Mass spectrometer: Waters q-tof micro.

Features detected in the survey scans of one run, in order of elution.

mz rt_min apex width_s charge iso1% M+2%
1192.806 3.88 2.0e3 1 1 96 -
739.509 3.88 3.7e3 3 - - -
829.682 3.88 3.1e3 3 1 41 -
910.548 3.88 2.4e3 4 - - -
761.509 3.88 1.5e3 5 - - -
844.583 3.89 3.9e3 3 1 60 -
814.534 3.89 3.0e3 3 - - -
814.593 3.89 2.2e3 2 - - -
878.557 3.89 1.4e3 3 - - -
722.587 3.89 3.1e3 3 1 34 -
788.543 3.89 2.8e3 2 - - -
895.528 3.89 2.0e3 3 - - -
786.592 3.89 1.9e3 4 - - -
860.608 3.89 4.3e3 4 - - -
835.594 3.89 3.6e3 3 - - -
880.584 3.89 2.9e3 4 - - -
817.586 3.89 2.3e3 3 - - -
896.544 3.89 1.8e3 3 - - -
1193.799 3.89 1.5e3 3 - - -
774.556 3.89 1.3e3 2 - - -
873.549 3.90 8.4e3 3 1 45 -
776.528 3.90 5.1e3 3 1 60 -
899.569 3.90 4.0e3 4 1 54 -
890.574 3.90 3.7e3 3 - - -
796.567 3.90 2.9e3 2 - - -
916.587 3.90 2.2e3 3 1 72 -
702.555 3.90 2.1e3 3 - - -
590.525 3.90 3.7e3 2 - - -
688.504 3.91 9.8e3 4 - - -
639.536 3.91 8.3e3 5 1 45 16
816.596 3.91 3.5e3 4 - - -
786.578 3.91 2.7e3 3 - - -
897.583 3.91 2.5e3 4 - - -
708.496 3.91 1.5e3 3 - - -
820.525 3.91 1.0e4 5 1 65 -
818.588 3.92 1.9e3 1 - - -
774.568 3.92 1.7e3 3 - - -
585.525 3.92 2.9e3 3 1 49 -
792.544 3.92 2.9e3 3 - - -
861.567 3.92 2.0e3 2 - - -
817.547 3.92 1.7e3 1 - - -
840.626 3.92 1.7e3 3 - - -
705.589 3.92 2.6e3 1 - - -
850.560 3.92 2.0e3 5 - - -
589.520 3.93 8.7e3 7 1 44 11
756.483 3.93 4.0e3 3 - - -
702.484 3.93 3.3e3 3 1 45 -
808.506 3.93 3.0e3 2 1 46 -
611.542 3.93 1.0e4 3 1 40 -
872.559 3.93 7.2e3 3 - - -
722.561 3.93 1.8e3 2 - - -
871.567 3.93 7.0e3 4 - - -
772.536 3.93 2.7e3 2 - - -
637.555 3.93 2.1e3 3 1 39 -
814.603 3.93 1.6e3 2 - - -
702.542 3.93 1.4e3 3 - - -
841.558 3.94 3.7e3 3 1 64 -
866.574 3.94 1.4e3 5 1 59 -
849.549 3.94 2.8e3 7 - - -
573.489 3.94 1.5e3 4 1 38 -
760.506 3.94 4.9e3 3 1 42 -
797.583 3.94 2.9e3 3 - - -
708.552 3.94 1.5e3 2 - - -
842.571 3.95 3.4e3 2 1 35 -
845.553 3.95 2.3e3 3 - - -
787.511 3.95 1.9e3 3 - - -
784.505 3.95 1.8e3 3 - - -
602.539 3.95 1.6e3 2 - - -
1199.779 3.95 7.8e3 2 - - -
831.693 3.95 2.1e3 6 - - -
640.535 3.95 1.9e3 2 - - -
734.501 3.95 1.5e3 3 - - -
816.559 3.96 9.7e3 5 1 46 24
782.495 3.96 3.8e3 3 1 43 -
810.537 3.96 3.0e3 2 - - -
844.583 3.96 2.6e3 2 - - -
597.489 3.96 2.2e3 3 1 45 -
889.563 3.96 1.9e3 5 - - -
743.551 3.96 1.4e3 2 - - -
726.556 3.96 3.3e3 3 1 45 -
777.564 3.96 2.6e3 3 - - -
823.520 3.96 2.4e3 2 - - -
802.536 3.96 1.7e3 2 - - -
834.525 3.96 3.6e3 2 - - -
878.578 3.96 1.5e3 1 - - -
760.512 3.97 5.2e3 2 - - -
846.520 3.97 4.4e3 2 - - -
762.532 3.97 3.2e3 3 1 37 -
810.525 3.97 2.9e3 5 1 50 -
802.590 3.97 2.0e3 2 1 41 -
725.557 3.97 7.1e3 3 - - -
829.681 3.97 6.2e3 3 1 52 -
729.518 3.97 1.5e3 2 - - -
734.570 3.97 6.3e3 3 1 47 28
563.504 3.97 5.2e3 4 1 41 -
602.524 3.97 4.7e3 3 - - -
836.542 3.97 4.7e3 7 1 46 -
623.503 3.97 3.4e3 4 - - -
835.531 3.97 2.2e3 4 - - -
712.528 3.98 4.3e3 6 - - -
815.540 3.98 4.1e3 3 - - -
897.551 3.98 3.7e3 3 - - -
834.512 3.98 2.6e3 4 - - -
761.524 3.98 2.5e3 3 - - -
787.522 3.98 2.1e3 4 - - -
806.475 3.98 2.0e3 2 - - -
688.535 3.99 2.3e3 2 - - -
624.515 3.99 1.5e3 3 - - -
792.588 4.00 9.5e3 3 1 47 -
847.542 4.00 3.0e3 1 - - -
748.555 4.00 3.5e3 4 1 27 -
774.551 4.00 2.1e3 3 - - -
772.530 4.00 7.6e3 3 1 49 -
778.600 4.00 5.8e3 3 - - -
688.497 4.00 5.0e3 3 1 30 -
707.507 4.00 1.5e3 1 - - -
789.559 4.00 1.4e3 3 - - -
623.386 4.00 1.4e3 1 - - -
761.514 4.00 1.4e3 2 - - -
714.542 4.01 1.0e4 2 - - -
814.542 4.01 7.9e3 5 - - -
778.617 4.01 4.2e3 2 - - -
802.558 4.01 3.0e3 2 - - -
781.549 4.01 3.0e3 3 - - -
688.487 4.01 2.4e3 3 1 61 -
803.664 4.01 2.3e3 2 - - -
722.568 4.01 2.1e3 7 - - -
713.527 4.01 1.4e3 6 - - -
928.592 4.01 1.0e4 3 1 57 -
760.580 4.01 7.7e3 3 1 37 -
754.533 4.01 4.5e3 4 - - -
761.583 4.01 2.8e3 3 - - -
795.505 4.01 1.9e3 6 - - -
701.559 4.01 1.5e3 1 - - -
791.547 4.01 1.0e4 3 - - -
935.560 4.01 7.5e3 2 1 59 16
909.550 4.01 7.3e3 3 1 53 -
734.513 4.01 2.1e3 4 1 66 70
800.580 4.01 1.3e3 3 - - -
743.549 4.01 1.3e3 1 - - -
777.610 4.02 6.0e3 3 - - -
734.558 4.02 4.5e3 2 1 37 -
890.638 4.02 3.0e3 6 - - -
821.521 4.02 2.2e3 4 - - -
1194.325 4.02 1.9e3 2 1 64 -
620.466 4.02 1.4e3 2 - - -
889.575 4.02 1.3e3 2 - - -
847.536 4.02 3.1e3 2 - - -
816.585 4.02 3.1e3 2 - - -
814.613 4.02 1.4e3 4 1 56 -
696.496 4.02 1.1e4 3 1 45 15
864.625 4.02 4.8e3 3 - - -
742.523 4.02 3.0e3 1 - - -
629.531 4.02 1.7e3 3 - - -
866.633 4.02 1.5e3 2 - - -
886.618 4.02 1.5e3 2 - - -
666.641 4.02 1.4e3 3 1 61 -
767.538 4.03 6.5e3 3 - - -
807.026 4.03 5.6e3 1 - - -
891.643 4.03 1.7e3 4 - - -
908.616 4.03 3.7e3 3 1 47 -
870.608 4.03 2.9e3 2 - - -
803.635 4.03 2.7e3 2 - - -
792.535 4.03 2.7e3 2 - - -
883.537 4.03 2.3e3 4 - - -
915.579 4.03 2.0e3 3 - - -
813.554 4.03 1.7e3 1 - - -
878.568 4.03 1.3e3 1 - - -
865.624 4.03 2.1e3 5 1 69 -
313.274 4.03 1.6e3 4 - - -
896.541 4.04 6.5e3 6 1 60 -
467.407 4.04 1.5e3 2 - - -
507.402 4.04 1.3e3 3 - - -
494.564 4.04 1.9e3 3 - - -
923.558 4.05 3.2e3 4 1 35 -
615.546 4.05 1.6e3 3 - - -
873.540 4.05 1.5e3 2 - - -
769.495 4.05 1.8e3 3 - - -
229.180 4.05 1.4e3 4 - - -
786.534 4.05 3.7e3 3 - - -
734.523 4.05 2.1e3 2 - - -
734.568 4.05 1.7e3 2 - - -
930.605 4.06 8.4e3 5 1 47 21
832.868 4.06 3.4e3 4 - - -
907.598 4.06 1.5e3 5 - - -
922.558 4.06 5.2e3 4 - - -
803.624 4.06 2.2e3 2 - - -
727.520 4.06 1.8e3 1 - - -
599.507 4.06 1.6e3 1 - - -
625.516 4.06 1.5e3 5 - - -
848.541 4.06 1.4e3 3 - - -
861.550 4.07 8.4e3 3 1 54 -
768.492 4.07 3.8e3 5 - - -
878.575 4.07 3.6e3 3 1 49 -
786.598 4.07 2.9e3 2 - - -
796.556 4.07 1.5e3 1 - - -
794.504 4.07 3.9e3 5 - - -
846.608 4.07 2.8e3 2 - - -
781.555 4.07 2.2e3 4 - - -
812.611 4.07 1.3e3 3 - - -
